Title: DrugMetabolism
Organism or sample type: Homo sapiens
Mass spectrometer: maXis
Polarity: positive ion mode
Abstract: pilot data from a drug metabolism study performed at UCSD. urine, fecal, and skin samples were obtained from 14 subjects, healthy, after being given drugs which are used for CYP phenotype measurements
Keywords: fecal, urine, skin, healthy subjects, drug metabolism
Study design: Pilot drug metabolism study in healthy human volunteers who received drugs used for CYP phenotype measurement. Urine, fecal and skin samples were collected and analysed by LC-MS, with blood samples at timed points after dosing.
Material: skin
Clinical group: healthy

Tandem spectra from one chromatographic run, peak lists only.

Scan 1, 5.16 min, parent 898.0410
    898.038   100
    311.294   42
    133.083   11
    177.111   11
    896.294   8
    312.295   7
    221.139   5
    89.054   4
    166.086   4
    146.092   3
    895.549   3
    243.158   3
    210.114   3
    87.039   2

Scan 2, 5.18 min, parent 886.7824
    886.778   100
    311.295   24
    312.297   5
    133.082   4
    884.308   4
    883.579   3
    875.773   3
    884.512   3
    864.770   2
    870.513   2
    89.053   2
    876.031   2
    309.180   2
    883.524   2

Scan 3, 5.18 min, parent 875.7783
    875.773   100
    311.295   21
    133.082   8
    177.110   6
    873.555   5
    89.055   4
    210.116   3
    312.300   3
    188.103   3
    864.514   2
    283.264   2
    155.097   2
    87.038   2
    854.010   2

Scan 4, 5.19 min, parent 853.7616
    853.764   100
    311.294   25
    312.297   8
    133.082   7
    851.533   6
    144.074   3
    851.776   3
    849.595   2
    177.110   2
    343.247   2
    321.238   2
    851.851   2
    221.134   2
    283.265   2

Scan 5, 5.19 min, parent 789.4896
    789.489   100
    283.263   11
    787.513   10
    787.007   6
    89.054   4
    184.072   4
    284.266   4
    133.081   3
    221.133   2
    311.292   1
    309.187   1
    479.268   1
    787.743   1
    745.459   1

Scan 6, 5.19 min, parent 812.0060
    812.003   100
    311.294   60
    809.739   39
    809.554   35
    133.084   31
    809.982   31
    89.055   25
    810.237   20
    221.139   20
    312.295   20
    283.259   19
    177.109   19
    810.490   18
    809.497   17

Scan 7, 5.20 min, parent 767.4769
    767.477   100
    283.263   15
    765.001   12
    765.524   8
    133.081   4
    284.271   2
    764.461   2
    764.543   1
    765.952   1
    188.102   1
    144.073   1
    221.140   1
    757.443   1
    765.400   1

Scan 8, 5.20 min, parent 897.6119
    897.610   100
    893.661   2
    893.590   2
    854.011   2
    895.572   2
    133.080   1
    894.669   1
    894.604   1
    465.331   1
    464.312   1
    865.017   1
    880.014   1
    864.518   1
    808.478   1

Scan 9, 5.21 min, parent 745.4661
    745.463   100
    283.265   12
    743.489   7
    742.985   6
    284.265   4
    384.195   4
    743.442   3
    133.081   2
    177.110   2
    89.056   1
    166.086   1
    265.164   1
    742.503   1
    547.344   1

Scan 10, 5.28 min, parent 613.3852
    613.386   100
    133.083   22
    611.473   17
    89.055   13
    177.111   10
    283.264   10
    285.278   7
    415.253   7
    221.137   6
    611.413   6
    329.304   5
    265.161   3
    610.916   3
    117.086   3

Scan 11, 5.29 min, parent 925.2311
    925.228   100
    311.295   13
    923.570   9
    922.012   5
    923.249   5
    499.379   4
    921.571   3
    312.297   3
    922.583   3
    493.285   2
    921.635   2
    498.365   2
    921.927   2
    922.065   2

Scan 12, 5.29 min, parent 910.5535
    910.554   100
    311.293   13
    601.313   10
    908.565   8
    908.906   6
    133.084   3
    907.557   3
    455.326   3
    907.594   3
    455.348   3
    265.164   2
    602.322   2
    449.302   2
    166.088   2

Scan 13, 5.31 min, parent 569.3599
    569.361   100
    89.055   23
    133.082   18
    567.445   16
    283.263   13
    371.225   9
    567.379   9
    177.111   8
    567.316   7
    186.120   5
    221.132   4
    285.282   4
    117.089   4
    87.040   4

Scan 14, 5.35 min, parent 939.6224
    939.621   100
    937.606   2
    935.678   2
    937.563   2
    284.270   2
    937.298   2
    115.075   1
    935.639   1
    935.585   1
    367.218   1
    936.680   1
    291.221   1
    463.317   1
    283.265   1

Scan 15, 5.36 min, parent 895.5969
    895.595   100
    283.262   2
    891.643   1
    893.562   1
    891.577   1
    892.639   1
    892.612   1
    284.269   1
    893.051   1
    894.023   1
    589.312   1
    593.335   1
    892.807   1
    325.131   1

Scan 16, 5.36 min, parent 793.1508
    793.150   100
    311.294   15
    791.507   13
    791.166   7
    133.083   7
    789.551   6
    312.297   5
    184.069   4
    337.103   4
    790.525   3
    188.105   3
    457.282   3
    791.612   3
    764.131   3

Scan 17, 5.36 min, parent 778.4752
    778.474   100
    311.294   17
    776.819   11
    776.490   11
    312.295   5
    133.082   4
    775.532   4
    775.505   3
    463.316   3
    177.112   3
    343.249   3
    775.472   3
    775.396   3
    210.119   2

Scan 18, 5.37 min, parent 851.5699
    851.570   100
    849.602   3
    847.581   2
    848.515   1
    849.505   1
    849.008   1
    849.260   1
    283.263   1
    848.591   1
    849.781   1
    793.147   1
    133.083   1
    849.675   1
    850.002   1

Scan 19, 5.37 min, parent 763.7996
    763.800   100
    311.294   15
    762.150   12
    761.812   10
    761.526   5
    312.299   4
    760.515   4
    133.082   4
    337.108   3
    89.057   3
    254.143   3
    279.231   2
    749.127   2
    279.814   2

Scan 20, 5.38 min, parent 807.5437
    807.544   100
    804.511   2
    805.556   2
    805.520   2
    803.540   1
    803.498   1
    803.593   1
    805.011   1
    803.892   1
    89.055   1
    283.266   1
    284.269   1
    804.613   1
    749.473   1

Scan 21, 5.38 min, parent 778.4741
    778.475   100
    311.297   19
    776.824   13
    775.523   10
    775.469   5
    774.523   5
    387.270   4
    210.115   4
    775.382   4
    776.491   4
    435.329   4
    776.551   4
    337.106   4
    775.970   4

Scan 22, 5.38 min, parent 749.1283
    749.124   100
    311.294   17
    747.473   16
    747.140   8
    312.297   6
    133.085   5
    177.110   3
    746.496   2
    144.076   2
    188.098   2
    741.813   2
    745.505   2
    747.207   2
    437.313   2

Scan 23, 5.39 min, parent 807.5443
    807.544   100
    805.548   3
    804.519   2
    803.559   2
    804.992   1
    803.499   1
    355.067   1
    804.580   1
    184.072   1
    283.264   1
    337.101   1
    805.300   1
    748.792   1
    749.797   1

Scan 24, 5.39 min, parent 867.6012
    867.600   100
    551.323   2
    863.599   1
    864.639   1
    559.284   1
    864.584   1
    133.082   1
    560.294   1
    807.538   1
    552.315   1

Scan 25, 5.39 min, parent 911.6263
    911.628   100
    908.619   3
    907.620   3
    909.650   2
    907.584   2
    909.597   1
    559.286   1
    909.755   1
    147.099   1
    908.527   1
    909.489   1
    551.322   1
    902.844   1
    117.081   1

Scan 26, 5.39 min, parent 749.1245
    749.127   100
    747.469   18
    311.294   14
    312.300   9
    747.136   7
    745.292   4
    719.446   4
    746.293   4
    745.488   4
    89.057   4
    166.089   4
    746.526   3
    337.107   3
    746.434   3

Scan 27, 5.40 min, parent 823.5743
    823.574   100
    819.612   1
    819.589   1
    820.547   1
    821.545   1
    820.609   1
    819.514   1
    821.621   1
    821.502   1

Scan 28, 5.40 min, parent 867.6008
    867.601   100
    551.322   4
    864.639   2
    552.323   2
    863.595   2
    863.644   2
    865.607   1
    864.227   1
    559.282   1
    863.525   1
    865.907   1
    865.534   1
    734.435   1
    483.380   1

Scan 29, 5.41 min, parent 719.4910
    719.491   100
    717.788   2
    717.499   2
    311.300   2
    133.083   1
    715.484   1
    283.267   1
    716.497   1
    254.136   1
    177.113   1
    716.463   1
    355.079   1
    89.056   1
    312.302   1

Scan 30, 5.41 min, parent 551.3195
    551.320   100
    549.305   11
    449.250   4
    549.375   3
    477.247   3
    87.038   2
    360.253   2
    473.315   2
    493.237   2
    213.071   2
    455.357   2
    548.606   2
    224.142   1
    495.254   1

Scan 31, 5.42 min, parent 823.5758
    823.575   100
    820.587   2
    819.592   2
    89.054   1
    821.481   1
    366.134   1
    819.497   1
    821.617   1
    478.315   1
    510.364   1
    820.666   1

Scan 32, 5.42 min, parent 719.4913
    719.491   100
    716.463   6
    716.965   4
    717.457   4
    717.506   3
    311.292   3
    715.490   2
    717.963   2
    716.519   2
    312.301   2
    144.074   2
    89.056   2
    129.088   2
    337.104   1

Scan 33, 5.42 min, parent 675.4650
    675.465   100
    311.297   3
    672.438   2
    337.106   2
    365.131   2
    673.480   2
    312.300   1
    133.081   1
    673.754   1
    177.113   1
    188.102   1
    283.263   1
    191.132   1
    89.055   1

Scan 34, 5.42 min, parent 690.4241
    690.419   100
    688.439   10
    311.293   10
    687.454   8
    133.082   5
    688.768   5
    687.515   5
    688.508   4
    675.427   4
    312.303   4
    265.257   3
    455.351   3
    146.092   3
    188.102   3

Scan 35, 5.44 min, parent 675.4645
    675.465   100
    365.136   11
    672.441   9
    673.479   9
    337.106   7
    673.432   7
    311.293   5
    177.110   4
    661.063   4
    366.144   3
    672.956   3
    221.134   2
    671.453   2
    189.094   2

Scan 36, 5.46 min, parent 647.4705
    647.471   100
    337.106   1
    527.391   1

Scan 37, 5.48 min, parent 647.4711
    647.471   100
    337.104   2
    645.440   1
    527.402   1

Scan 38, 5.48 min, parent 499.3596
    499.362   100
    497.360   14
    497.271   2
    313.274   1
    496.366   1
    483.363   1
    313.302   1
    497.836   1
    381.311   1
    127.138   1
    227.119   1
    260.183   1
    333.253   1
    424.203   1

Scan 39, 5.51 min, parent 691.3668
    691.368   100
    689.495   3
    571.415   3
    688.495   3
    689.412   2
    687.466   1
    572.426   1
    612.519   1
    89.054   1
    354.237   1
    166.087   1
    589.423   1
    177.111   1
    591.369   1

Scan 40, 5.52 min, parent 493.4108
    493.412   100
    89.056   77
    283.174   77
    133.085   63
    477.331   42
    177.109   32
    491.355   28
    299.294   21
    363.172   20
    85.098   19
    441.216   15
    221.136   14
    295.228   14
    239.146   13

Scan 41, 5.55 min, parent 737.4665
    737.466   100
    735.394   64
    311.295   11
    734.992   9
    735.482   7
    615.448   3
    312.298   2
    166.088   2
    177.110   2
    734.532   2
    265.161   2
    734.503   2
    133.085   1
    221.140   1

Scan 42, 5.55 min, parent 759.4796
    759.479   100
    677.481   12
    311.293   11
    755.569   6
    756.564   6
    757.508   5
    678.481   5
    756.997   4
    757.451   3
    756.457   3
    447.334   2
    755.504   2
    133.085   2
    337.106   2

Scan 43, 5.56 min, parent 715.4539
    715.453   100
    311.295   10
    712.975   9
    713.473   9
    633.458   5
    312.296   2
    133.080   2
    704.459   2
    711.532   1
    712.542   1
    704.964   1
    634.467   1
    353.211   1
    187.131   1

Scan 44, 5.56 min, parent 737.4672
    737.465   100
    735.394   62
    311.296   8
    734.997   6
    735.489   5
    312.302   3
    210.112   3
    734.507   2
    365.136   2
    615.448   2
    177.112   2
    89.055   2
    421.246   2
    261.111   2

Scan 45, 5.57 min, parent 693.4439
    693.440   100
    311.295   14
    691.369   7
    691.465   7
    690.961   5
    177.110   2
    312.297   2
    133.083   2
    89.054   2
    690.487   1
    682.440   1
    690.449   1
    312.328   1
    355.329   1

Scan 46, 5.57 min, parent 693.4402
    693.439   100
    311.295   9
    691.469   7
    690.963   7
    312.295   4
    691.368   4
    133.083   2
    89.054   1
    690.502   1
    188.101   1
    682.962   1
    689.481   1
    415.223   1
    507.379   1

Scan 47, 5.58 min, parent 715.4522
    715.452   100
    311.296   10
    713.470   8
    712.539   8
    712.974   5
    312.298   5
    711.534   5
    633.459   3
    713.532   3
    177.112   2
    147.097   2
    133.078   2
    190.146   2
    268.811   2

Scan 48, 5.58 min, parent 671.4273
    671.427   100
    311.297   10
    669.447   6
    668.948   4
    312.299   3
    669.513   2
    668.455   2
    89.055   2
    133.082   2
    667.791   2
    668.504   2
    177.107   2
    660.933   1
    668.769   1

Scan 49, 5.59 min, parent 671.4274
    671.428   100
    311.296   9
    668.953   7
    669.455   6
    667.788   2
    660.934   2
    177.110   2
    668.499   2
    660.436   2
    668.128   1
    312.296   1
    166.088   1
    667.513   1
    210.114   1

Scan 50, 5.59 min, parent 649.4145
    649.414   100
    311.294   16
    337.104   13
    647.442   5
    338.107   3
    646.935   3
    312.297   2
    133.082   2
    647.381   2
    108.083   2
    175.128   2
    89.054   1
    638.419   1
    177.110   1

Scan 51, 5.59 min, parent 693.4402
    693.440   100
    311.294   15
    691.485   13
    690.483   11
    691.432   8
    690.966   8
    691.344   8
    312.298   5
    337.105   5
    689.487   4
    151.081   4
    689.521   4
    87.041   4
    365.138   4

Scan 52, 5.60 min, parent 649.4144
    649.414   100
    337.105   14
    311.292   9
    647.438   6
    646.938   5
    338.113   2
    646.454   2
    312.299   2
    638.419   2
    108.081   1
    646.513   1
    166.084   1
    647.381   1
    89.055   1

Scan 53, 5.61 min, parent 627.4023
    627.400   100
    311.295   13
    624.031   10
    624.921   3
    625.425   3
    312.296   2
    133.084   2
    89.053   2
    439.351   2
    117.089   1
    157.102   1
    185.114   1
    177.112   1
    387.234   1

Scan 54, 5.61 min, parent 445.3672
    443.333   100
    445.371   85
    427.360   58
    409.350   47
    123.077   24
    391.340   21
    269.191   16
    125.128   15
    151.072   15
    288.205   14
    115.108   14
    175.142   14
    429.375   14
    428.366   13

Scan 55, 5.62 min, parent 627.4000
    627.401   100
    624.035   14
    311.294   7
    624.922   4
    625.428   4
    185.114   3
    625.036   3
    624.479   2
    115.072   2
    439.364   1
    312.297   1
    214.140   1
    233.176   1
    243.151   1

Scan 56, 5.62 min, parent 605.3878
    605.386   100
    311.296   8
    603.416   3
    312.298   2
    602.487   2
    602.908   1
    602.409   1
    89.054   1
    602.441   1
    177.115   1
    365.137   1
    366.146   1
    594.906   1
    589.394   1

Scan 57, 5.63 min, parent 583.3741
    583.374   100
    311.295   9
    580.895   3
    581.399   2
    572.379   2
    133.083   2
    312.297   2
    177.117   2
    581.329   1
    581.663   1
    155.097   1
    558.022   1
    572.887   1
    343.252   1

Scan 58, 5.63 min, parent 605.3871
    605.389   100
    311.294   7
    603.426   4
    602.429   3
    312.294   2
    232.130   2
    147.102   1
    215.127   1
    594.900   1
    365.127   1
    366.146   1
    233.174   1
    117.092   1
    311.253   1

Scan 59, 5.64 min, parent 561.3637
    561.360   100
    311.294   23
    312.301   5
    558.451   4
    177.110   3
    559.401   2
    559.370   2
    133.079   2
    558.405   2
    313.296   2
    89.050   2
    254.161   2
    559.278   2
    251.135   2

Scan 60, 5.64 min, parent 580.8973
    311.294   100
    578.420   25
    133.083   22
    312.294   18
    577.418   16
    578.660   15
    276.158   10
    579.342   10
    421.250   10
    422.335   9
    578.348   9
    577.365   9
    103.065   9
    232.131   9

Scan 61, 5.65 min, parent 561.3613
    561.361   100
    311.295   9
    559.395   3
    312.291   1
    221.138   1
    550.363   1
    550.867   1
    558.880   1
    133.083   1
    547.392   1
    263.940   1
    296.174   1
    314.309   1
    537.066   1

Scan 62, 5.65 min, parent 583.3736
    583.375   100
    311.294   10
    581.424   8
    580.449   3
    580.403   3
    177.113   2
    338.111   2
    312.263   2
    232.140   1
    581.318   1
    304.313   1
    573.580   1
    439.320   1
    527.398   1

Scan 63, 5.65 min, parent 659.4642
    659.472   100
    657.472   59
    215.142   34
    175.131   21
    117.088   21
    656.473   16
    505.337   16
    244.166   15
    81.025   14
    389.240   13
    563.371   13
    657.396   13
    89.056   11
    173.076   11

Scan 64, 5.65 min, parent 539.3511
    539.347   100
    311.296   20
    89.054   3
    312.293   3
    537.320   3
    537.392   3
    133.084   2
    144.072   2
    536.411   2
    155.096   1
    177.161   1
    221.138   1
    536.336   1
    211.126   1

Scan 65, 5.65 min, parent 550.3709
    311.296   100
    547.395   42
    548.399   27
    221.117   22
    477.238   15
    548.358   13
    89.054   13
    102.059   11
    449.245   11
    300.292   11
    548.053   11
    181.117   10
    312.260   10
    489.345   10

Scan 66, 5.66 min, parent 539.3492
    539.348   100
    311.295   9
    537.383   4
    459.378   3
    312.302   2
    89.053   2
    536.650   1
    221.135   1
    423.362   1
    165.130   1
    183.141   1
    199.125   1
    207.134   1
    536.877   1

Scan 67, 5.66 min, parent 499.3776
    499.376   100
    497.363   18
    496.354   5
    251.232   2
    439.325   2
    201.129   2
    409.271   1
    497.186   1
    243.149   1
    299.286   1
    321.246   1
    457.301   1
    133.050   1
    479.393   1

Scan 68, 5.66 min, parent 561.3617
    561.362   100
    559.411   12
    311.290   8
    550.876   7
    559.356   6
    195.111   5
    99.113   4
    325.208   4
    133.086   4
    166.090   4
    336.214   4
    411.365   4
    395.372   3
    193.078   3

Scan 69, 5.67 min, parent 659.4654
    659.473   100
    215.143   30
    657.487   27
    186.121   24
    657.428   22
    117.087   21
    244.166   12
    447.293   11
    496.325   10
    273.183   10
    505.329   10
    656.400   9
    248.160   8
    99.077   7

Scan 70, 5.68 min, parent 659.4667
    659.473   100
    657.491   45
    186.122   37
    215.144   22
    244.166   21
    117.087   18
    273.188   17
    447.295   13
    233.174   12
    175.130   11
    401.217   11
    389.252   11
    81.025   11
    505.334   9

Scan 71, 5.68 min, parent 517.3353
    517.334   100
    515.369   19
    311.301   5
    497.386   5
    133.081   5
    515.320   5
    163.070   3
    312.301   3
    447.309   3
    395.378   3
    170.087   2
    265.140   2
    455.351   2
    159.114   2

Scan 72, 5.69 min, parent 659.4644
    659.472   100
    657.489   60
    215.144   56
    186.124   51
    273.186   38
    117.088   24
    447.295   22
    81.027   21
    175.130   20
    244.167   20
    505.335   19
    206.140   18
    157.102   14
    233.176   13

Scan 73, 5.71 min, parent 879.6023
    879.600   100
    877.626   3
    876.629   1
    311.294   1
    875.599   1
    312.303   1
    445.366   1
    878.070   1
    876.577   1
    419.308   1
    301.175   1
    596.348   1
    163.062   1
    103.071   1

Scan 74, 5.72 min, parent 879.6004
    879.601   100
    877.627   2
    875.649   2
    311.287   2
    875.572   1
    876.588   1
    312.297   1
    447.319   1
    477.353   1
    615.366   1
    745.822   1
    309.184   1
    876.644   1

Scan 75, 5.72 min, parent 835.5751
    835.575   100
    833.589   5
    311.291   2
    831.532   1
    833.513   1
    832.617   1
    312.300   1
    551.296   1
    831.617   1
    133.078   1
    89.054   1
    397.325   1
    832.573   1
    523.350   1

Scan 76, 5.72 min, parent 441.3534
    441.354   100
    439.353   11
    423.321   4
    423.366   4
    229.192   4
    425.345   3
    427.381   3
    409.333   3
    438.343   3
    125.055   2
    177.164   2
    215.134   2
    159.114   2
    207.168   2

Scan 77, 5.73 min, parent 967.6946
    967.688   100
    233.174   5
    965.643   4
    965.677   3
    175.134   3
    204.155   2
    291.218   2
    963.726   2
    964.695   2
    81.065   2
    115.071   2
    117.087   2
    262.196   2
    963.667   1

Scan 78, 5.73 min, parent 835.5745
    835.576   100
    833.586   5
    831.617   2
    832.585   1
    831.547   1
    397.329   1
    832.634   1
    131.105   1
    379.117   1
    621.369   1
    311.296   1
    147.103   1
    515.286   1

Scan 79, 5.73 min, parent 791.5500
    791.549   100
    789.564   6
    184.071   4
    787.553   2
    459.333   1
    787.602   1
    788.507   1
    312.295   1
    117.089   1
    691.456   1
    559.120   1
    311.301   1
    337.097   1
    477.357   1

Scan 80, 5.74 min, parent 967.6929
    967.688   100
    175.132   7
    233.174   3
    157.121   2
    964.735   2
    137.107   2
    320.238   2
    108.082   2
    965.667   2
    115.072   2
    465.340   2
    166.125   2
    533.398   1
    963.746   1

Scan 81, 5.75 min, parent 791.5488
    791.549   100
    789.562   7
    337.105   2
    184.068   2
    788.590   2
    787.580   2
    133.084   2
    312.298   1
    788.544   1
    445.234   1
    283.249   1
    788.185   1
    212.154   1
    213.157   1

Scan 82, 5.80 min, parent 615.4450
    615.443   100
    613.465   8
    151.111   1
    612.393   1
    457.334   1
    117.085   1
    612.446   1
    457.878   1
    595.404   1
    599.460   1
    558.013   1
    208.142   1
    89.054   1
    233.171   1

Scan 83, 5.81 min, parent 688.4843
    215.144   100
    175.131   78
    686.449   76
    186.121   68
    686.949   67
    273.189   60
    244.164   56
    117.089   54
    685.474   46
    233.175   46
    389.252   46
    157.102   44
    505.337   40
    447.292   34

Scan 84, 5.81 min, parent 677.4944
    365.134   100
    175.132   41
    233.174   41
    337.107   35
    137.104   35
    108.082   31
    117.088   28
    166.126   23
    366.138   21
    157.123   18
    115.069   17
    204.150   17
    675.436   15
    262.198   12

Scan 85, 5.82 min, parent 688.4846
    117.087   100
    215.142   99
    686.452   95
    186.123   77
    686.948   64
    244.165   57
    389.249   50
    233.174   45
    447.297   44
    99.075   41
    685.474   40
    621.417   38
    685.521   36
    679.463   34

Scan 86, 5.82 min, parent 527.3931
    527.393   100
    524.367   13
    525.406   7
    524.860   6
    525.366   4
    524.320   3
    227.132   3
    496.198   2
    247.165   2
    524.585   2
    525.602   2
    525.301   2
    180.144   2
    524.641   2

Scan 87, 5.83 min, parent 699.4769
    699.475   100
    697.491   5
    157.120   3
    697.532   3
    337.103   3
    697.419   2
    513.359   2
    227.127   2
    690.017   2
    383.210   2
    696.536   2
    143.102   1
    696.964   1
    423.369   1

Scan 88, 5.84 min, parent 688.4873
    186.124   100
    244.166   76
    215.143   74
    157.102   64
    685.456   60
    185.115   59
    175.131   47
    273.188   46
    686.957   44
    117.087   42
    685.530   41
    679.465   38
    115.071   36
    621.422   35

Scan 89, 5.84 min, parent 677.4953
    365.136   100
    337.105   29
    175.131   18
    117.086   18
    137.104   17
    233.175   15
    366.138   14
    157.120   12
    195.150   12
    166.126   11
    204.153   10
    675.495   9
    99.075   9
    108.082   8

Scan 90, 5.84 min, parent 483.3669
    481.364   100
    483.366   95
    481.277   7
    471.176   4
    197.921   4
    146.098   4
    173.070   4
    466.386   4
    195.120   4
    168.082   3
    330.243   3
    337.096   3
    449.299   3
    480.367   3

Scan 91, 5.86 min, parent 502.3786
    499.378   100
    117.086   76
    500.385   44
    115.108   43
    175.129   34
    233.174   26
    118.089   20
    173.153   18
    502.381   15
    362.244   12
    174.156   11
    243.160   10
    321.041   10
    131.088   10
